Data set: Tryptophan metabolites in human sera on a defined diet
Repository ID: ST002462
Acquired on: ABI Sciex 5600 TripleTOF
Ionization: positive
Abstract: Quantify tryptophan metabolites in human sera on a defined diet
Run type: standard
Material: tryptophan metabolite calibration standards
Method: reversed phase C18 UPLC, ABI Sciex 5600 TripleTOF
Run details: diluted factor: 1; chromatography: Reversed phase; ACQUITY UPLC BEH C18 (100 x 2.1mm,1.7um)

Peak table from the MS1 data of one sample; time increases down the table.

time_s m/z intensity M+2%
791 194.141 2.9e2 -
791 199.118 2.9e2 -
791 277.212 2.8e2 -
791 301.183 2.7e2 -
791 199.192 2.6e2 -
791 149.075 2.5e2 -
791 188.075 2.5e2 -
791 237.138 2.5e2 -
791 341.137 2.5e2 -
791 221.179 2.5e2 -
791 367.350 2.4e2 -
791 95.058 2.4e2 -
794 219.200 8.1e2 -
794 186.206 3.8e2 -
794 253.172 3.1e2 -
794 219.130 2.4e2 -
803 307.226 3.5e2 -
807 275.196 1.1e3 -
807 253.210 8.1e2 -
807 197.139 2.9e2 -
810 261.162 4.3e2 -
810 277.175 2.5e2 -
810 341.138 2.5e2 -
812 273.142 1.2e3 -
812 279.193 6.4e2 -
812 305.196 5.8e2 -
812 337.276 2.5e2 -
812 249.177 2.5e2 -
821 255.227 3.7e2 -
821 207.198 2.7e2 -
828 237.213 1.8e3 -
828 327.121 1.1e3 -
828 181.142 4.9e2 -
828 243.165 3.8e2 -
828 226.208 3.1e2 -
828 279.129 2.9e2 -
828 245.111 2.5e2 -
828 273.203 2.5e2 -
828 220.206 2.4e2 -
830 319.265 3.4e2 -
833 289.191 4.9e2 -
833 223.195 2.5e2 -
840 204.162 4.0e2 -
842 235.197 2.1e3 -
842 236.198 8.4e2 -
842 279.193 4.6e2 -
842 299.200 3.7e2 -
842 221.143 2.8e2 -
842 371.210 2.8e2 -
842 220.139 2.4e2 -
842 300.186 2.4e2 -
844 249.214 3.3e2 -
844 253.247 2.4e2 -
849 293.246 3.0e2 -
851 277.214 1.3e3 -
851 203.130 4.7e2 -
851 163.093 2.7e2 -
853 365.183 1.7e3 -
853 269.242 5.1e2 -
853 313.274 4.6e2 -
856 357.308 4.4e2 -
858 445.371 5.2e2 -
858 401.340 4.1e2 -
860 91.062 8.7e2 -
860 421.287 5.4e2 -
860 399.304 4.4e2 -
863 335.168 1.4e4 5
863 219.200 2.7e3 -
863 313.184 2.1e3 -
863 205.110 1.6e3 -
863 351.145 8.8e2 -
863 295.188 2.5e2 -
865 291.267 6.2e2 -
865 419.372 3.4e2 -
865 415.327 3.2e2 -
867 365.188 2.9e2 -
867 315.217 2.6e2 -
872 301.179 8.6e3 -
872 413.321 6.0e3 -
872 391.336 2.8e3 -
872 149.039 2.7e3 -
872 279.193 1.2e3 -
872 441.357 5.9e2 -
872 369.233 3.7e2 -
872 393.347 3.1e2 -
872 251.210 2.4e2 -
874 247.199 3.5e2 -
881 257.278 3.2e2 -
895 392.339 6.2e2 -
895 69.998 3.9e2 -
895 84.003 2.5e2 -
897 283.259 9.5e2 -
897 218.131 3.4e2 -
897 220.139 3.3e2 -
897 178.178 2.7e2 -
897 179.126 2.6e2 -
897 171.100 2.6e2 -
897 429.298 2.4e2 -
897 270.314 2.4e2 -
899 163.129 8.8e2 -
